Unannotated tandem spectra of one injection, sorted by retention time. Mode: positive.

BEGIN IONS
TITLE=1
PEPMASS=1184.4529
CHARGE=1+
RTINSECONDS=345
295.0249 21
394.0576 24
412.0688 44
424.0672 33
491.0736 37
512.1313 92
527.0947 70
539.0948 58
541.1588 31
553.0727 20
569.1057 100
581.1049 30
597.1002 64
599.1636 84
609.0995 28
710.1948 26
786.2899 30
814.2838 35
832.2941 25
844.2950 39
850.3069 31
862.3042 36
END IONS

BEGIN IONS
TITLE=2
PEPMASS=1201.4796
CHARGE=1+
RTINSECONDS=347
412.0670 34
424.0688 32
512.1309 100
527.0944 61
539.0943 70
569.1058 95
581.1047 29
597.1002 99
599.1628 99
609.0996 44
745.2838 31
786.2852 27
814.2827 62
826.2803 27
832.2941 63
843.2321 57
844.2958 77
850.3041 88
851.3102 30
862.3044 91
863.3096 35
880.3172 37
END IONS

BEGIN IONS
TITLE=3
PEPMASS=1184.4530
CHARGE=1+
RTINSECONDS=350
394.0571 31
412.0674 51
491.0740 31
512.1317 100
527.0946 67
539.0941 68
541.1569 32
569.1063 99
571.1695 27
581.1048 34
597.1001 70
599.1633 93
609.0975 32
727.2790 27
745.2851 26
786.2856 36
814.2835 44
832.2957 31
843.2313 27
844.2977 35
850.3011 31
862.3046 43
END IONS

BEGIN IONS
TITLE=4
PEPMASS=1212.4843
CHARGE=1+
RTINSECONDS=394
295.0252 25
394.0571 26
412.0678 40
424.0676 32
491.0736 34
512.1315 100
527.0947 79
539.0946 61
541.1580 32
569.1062 91
581.1046 37
597.1002 72
599.1633 88
609.1000 28
710.1954 27
773.3165 26
814.3194 27
842.3147 44
843.2313 26
872.3251 40
878.3349 27
890.3345 33
END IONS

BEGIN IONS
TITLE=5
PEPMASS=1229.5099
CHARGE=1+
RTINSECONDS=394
412.0677 36
424.0676 28
512.1315 88
527.0945 66
539.0947 59
569.1048 75
581.1046 29
597.1004 80
599.1632 100
609.1000 41
710.1965 24
773.3174 30
814.3196 23
842.3138 54
843.2314 44
854.3138 25
860.3251 46
872.3251 67
878.3353 57
890.3357 81
896.3457 22
908.3467 32
END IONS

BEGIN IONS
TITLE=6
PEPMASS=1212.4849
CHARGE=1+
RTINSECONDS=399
394.0573 26
406.0579 22
412.0680 34
424.0680 27
491.0735 29
512.1315 94
527.0947 79
539.0947 66
541.1578 32
569.1062 100
581.1052 35
597.1005 61
599.1631 83
609.1004 29
710.1962 23
773.3173 23
814.3186 29
842.3149 41
843.2318 24
860.3265 26
872.3256 47
890.3369 34
END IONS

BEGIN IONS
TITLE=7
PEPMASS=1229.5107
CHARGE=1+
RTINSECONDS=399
412.0683 31
424.0674 23
512.1314 98
527.0944 61
539.0951 56
569.1063 88
581.1055 30
597.1001 76
599.1638 100
609.0989 35
710.1935 21
773.3173 36
814.3226 29
842.3144 61
843.2350 44
854.3187 25
860.3254 53
872.3275 67
878.3370 62
890.3356 73
891.3381 22
908.3458 32
END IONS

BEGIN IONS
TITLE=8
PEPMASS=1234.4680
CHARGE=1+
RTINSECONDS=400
101.0736 5
120.8523 5
286.1992 6
301.9852 5
321.2162 5
449.3036 5
546.2081 5
560.0698 6
697.1890 6
775.6238 7
816.7130 6
835.2012 13
865.2150 100
866.2160 19
1142.4486 6
1160.4583 26
1161.4575 9
1216.4578 24
1217.4519 7
1234.4646 14
END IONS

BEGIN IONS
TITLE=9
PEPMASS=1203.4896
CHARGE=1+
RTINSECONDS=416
387.0769 22
415.0721 37
512.0890 41
548.1102 22
560.1125 27
572.1100 32
590.1680 100
591.1690 21
600.1046 33
647.1676 25
665.1799 72
683.1896 42
816.2250 20
817.3242 33
834.2355 19
835.3359 39
853.3439 36
863.3289 37
871.3561 20
881.3412 40
899.3529 72
1157.4779 24
END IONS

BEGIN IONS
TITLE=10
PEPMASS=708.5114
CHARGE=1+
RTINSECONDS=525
439.2033 5
495.2660 67
496.2699 12
551.3285 100
552.3318 25
607.3914 69
608.3947 19
663.4542 15
664.4576 5
END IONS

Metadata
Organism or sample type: Mitsuaria sp. BK045
Mass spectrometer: Q Exactive
This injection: method: C18 reverse phase, positive mode, Q Exactive; extract: methanol-water (1:1); strain: Mitsuaria sp. BK045; material: culture supernatant; medium: R2A
Title: Populus trees 153 microbial isolates
Tags: Populus tree, Plant-microbiome
Accession: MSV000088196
